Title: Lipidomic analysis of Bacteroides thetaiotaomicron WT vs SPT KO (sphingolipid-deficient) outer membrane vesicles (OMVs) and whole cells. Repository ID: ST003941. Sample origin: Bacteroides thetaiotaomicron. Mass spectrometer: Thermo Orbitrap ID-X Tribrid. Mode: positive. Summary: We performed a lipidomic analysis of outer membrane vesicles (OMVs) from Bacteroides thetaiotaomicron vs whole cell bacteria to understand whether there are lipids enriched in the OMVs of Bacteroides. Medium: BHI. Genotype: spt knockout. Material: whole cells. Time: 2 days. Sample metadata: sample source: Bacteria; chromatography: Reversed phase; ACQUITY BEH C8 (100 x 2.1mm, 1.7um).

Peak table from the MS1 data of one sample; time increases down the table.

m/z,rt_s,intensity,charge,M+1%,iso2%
372.884,786,4.4e4,-,-,-
724.786,786,4.3e4,-,-,-
384.868,786,7.5e4,-,-,-
514.844,786,6.7e4,-,-,-
712.789,786,5.5e4,-,-,-
305.912,786,4.6e4,-,-,-
299.162,786,4.5e4,-,-,-
366.881,786,4.1e4,-,-,-
346.908,786,1.5e5,-,-,-
482.405,786,1.4e5,-,-,-
1296.907,786,6.7e4,-,-,-
677.786,786,5.3e4,-,-,-
693.773,786,4.4e4,-,-,-
392.940,787,1.3e5,-,-,-
829.748,787,5.7e4,-,-,-
776.793,787,4.8e4,-,-,-
673.782,787,4.6e4,-,-,-
361.866,787,4.9e4,-,-,-
680.828,788,6.4e4,-,-,-
709.802,788,6.0e4,-,-,-
838.760,788,5.2e4,-,-,-
1068.670,788,4.9e4,-,-,-
375.882,788,6.7e4,-,-,-
777.769,788,5.5e4,-,-,-
503.268,788,4.3e4,-,-,-
875.733,788,4.3e4,-,-,-
604.842,788,9.3e4,-,-,-
628.794,788,8.3e4,-,-,-
798.762,788,6.4e4,-,-,-
672.804,788,5.6e4,-,-,-
722.766,788,4.9e4,-,-,-
689.769,788,4.9e4,-,-,-
803.743,788,4.4e4,-,-,-
687.798,788,4.2e4,-,-,-
926.728,789,6.2e4,-,-,-
761.761,789,5.8e4,-,-,-
428.911,789,5.3e4,-,-,-
1259.962,789,4.9e4,-,-,-
232.928,789,1.6e5,-,-,-
912.712,789,1.0e5,-,-,-
313.911,789,8.7e4,-,-,-
286.274,789,5.1e4,-,-,-
694.785,789,4.9e4,-,-,-
663.770,789,4.7e4,-,-,-
601.799,789,4.7e4,-,-,-
356.909,789,4.6e4,-,-,-
590.426,789,4.4e4,-,-,-
555.846,789,4.2e4,-,-,-
560.830,790,1.0e5,-,-,-
553.824,790,5.8e4,-,-,-
706.773,790,5.6e4,-,-,-
652.515,790,5.7e4,-,-,-
920.711,790,5.1e4,-,-,-
612.814,790,4.9e4,-,-,-
898.755,790,4.4e4,-,-,-
570.823,790,5.4e4,-,-,-
354.885,790,5.0e4,-,-,-
533.812,790,4.4e4,-,-,-
220.935,790,4.3e4,-,-,-
573.828,791,8.7e4,-,-,-
757.757,791,6.3e4,-,-,-
698.828,791,5.7e4,-,-,-
379.927,791,5.7e4,-,-,-
813.761,791,5.2e4,-,-,-
615.814,791,5.0e4,-,-,-
314.930,791,4.6e4,-,-,-
381.898,791,6.2e4,-,-,-
724.785,791,5.9e4,-,-,-
832.743,791,5.6e4,-,-,-
546.814,791,4.5e4,-,-,-
327.078,791,4.4e4,-,-,-
456.864,791,1.2e5,-,-,-
864.758,791,8.0e4,-,-,-
864.707,791,7.2e4,-,-,-
289.925,791,6.5e4,-,-,-
668.803,791,5.3e4,-,-,-
742.771,791,5.1e4,-,-,-
732.773,791,5.1e4,-,-,-
716.789,792,5.8e4,-,-,-
539.838,792,4.7e4,-,-,-
443.869,792,1.1e5,-,-,-
468.926,792,7.4e4,-,-,-
525.851,792,5.2e4,-,-,-
802.787,792,5.1e4,-,-,-
640.815,792,5.1e4,-,-,-
607.800,792,5.0e4,-,-,-
571.856,792,4.8e4,-,-,-
426.856,792,4.8e4,-,-,-
598.825,793,2.1e5,-,-,-
709.781,793,7.1e4,-,-,-
243.952,793,6.9e4,-,-,-
770.773,793,6.5e4,-,-,-
460.927,793,5.7e4,-,-,-
400.938,793,6.4e4,-,-,-
594.801,793,6.3e4,-,-,-
563.856,793,5.4e4,-,-,-
717.775,793,4.8e4,-,-,-
620.824,793,4.7e4,-,-,-
838.760,793,4.4e4,-,-,-
550.870,793,7.5e4,-,-,-
559.845,793,6.2e4,-,-,-
702.785,793,6.0e4,-,-,-
572.825,793,5.4e4,-,-,-
292.877,793,4.2e4,-,-,-
776.794,794,5.2e4,-,-,-
469.329,794,1.2e5,-,-,-
755.785,794,5.4e4,-,-,-
256.965,795,1.9e5,-,-,-
819.728,795,6.3e4,-,-,-
536.829,795,5.7e4,-,-,-
615.815,795,5.4e4,-,-,-
220.935,795,5.1e4,-,-,-
682.795,795,5.2e4,-,-,-
1202.334,795,1.3e5,1,114,-
579.844,795,6.3e4,-,-,-
596.829,795,4.7e4,-,-,-
944.729,795,4.5e4,-,-,-
666.812,796,1.3e5,-,-,-
607.826,796,6.5e4,-,-,-
570.823,796,6.2e4,-,-,-
263.934,796,5.7e4,-,-,-
518.860,796,5.4e4,-,-,-
768.768,796,4.3e4,-,-,-
232.928,796,1.7e5,-,-,-
300.914,796,7.5e4,-,-,-
570.458,796,6.9e4,-,-,-
918.729,796,6.6e4,-,-,-
625.812,796,6.4e4,-,-,-
503.268,796,5.4e4,-,-,-
758.776,797,6.0e4,-,-,-
959.708,797,5.3e4,-,-,-
485.857,797,5.0e4,-,-,-
245.923,797,4.4e4,-,-,-
481.854,797,7.8e4,-,-,-
733.784,797,5.8e4,-,-,-
872.755,797,5.2e4,-,-,-
522.897,797,1.3e5,-,-,-
612.840,797,9.6e4,-,-,-
776.794,797,5.9e4,-,-,-
765.758,797,5.1e4,-,-,-
814.770,797,4.5e4,-,-,-
248.966,798,1.3e5,-,-,-
374.880,798,6.1e4,-,-,-
634.811,798,4.2e4,-,-,-
665.796,798,8.5e4,-,-,-
601.799,798,4.4e4,-,-,-
404.933,798,8.1e4,-,-,-
685.803,798,7.0e4,-,-,-
505.840,798,6.8e4,-,-,-
874.735,798,5.2e4,-,-,-
546.813,798,4.5e4,-,-,-
655.336,798,4.4e4,-,-,-
327.078,798,4.3e4,-,-,-
232.928,799,2.1e5,-,-,-
414.895,799,1.6e5,-,-,-
706.827,799,1.1e5,-,-,-
699.790,799,7.2e4,-,-,-
669.796,799,5.9e4,-,-,-
1031.690,799,5.1e4,-,-,-
760.799,799,1.1e5,-,-,-
687.798,799,6.4e4,-,-,-
737.783,799,6.1e4,-,-,-
712.790,799,5.2e4,-,-,-
436.851,799,4.7e4,-,-,-
441.280,799,4.4e4,-,-,-
412.899,800,8.1e4,-,-,-
490.881,800,5.2e4,-,-,-
627.799,800,7.6e4,-,-,-
275.164,800,6.5e4,-,-,-
237.164,800,5.7e4,-,-,-
952.725,800,4.4e4,-,-,-
446.911,800,1.6e5,-,-,-
482.882,800,1.4e5,-,-,-
566.823,801,8.1e4,-,-,-
620.825,801,6.5e4,-,-,-
792.746,801,6.2e4,-,-,-
781.768,801,6.1e4,-,-,-
555.846,801,6.1e4,-,-,-
400.938,801,5.6e4,-,-,-
891.718,801,5.4e4,-,-,-
826.740,801,4.8e4,-,-,-
596.829,801,4.6e4,-,-,-
448.834,801,2.0e5,-,-,-
592.808,801,1.4e5,-,-,-
708.803,801,7.3e4,-,-,-
558.868,801,6.5e4,-,-,-
880.744,801,5.6e4,-,-,-
676.789,801,4.4e4,-,-,-
525.872,801,4.4e4,-,-,-
234.950,802,2.2e5,-,-,-
236.072,802,7.8e4,-,-,-
864.707,802,7.7e4,-,-,-
375.882,802,5.8e4,-,-,-
944.729,802,5.3e4,-,-,-
571.856,802,5.3e4,-,-,-
529.821,802,5.0e4,-,-,-
354.885,802,4.4e4,-,-,-
530.896,802,6.2e4,-,-,-
634.452,802,5.6e4,-,-,-
693.773,802,4.7e4,-,-,-
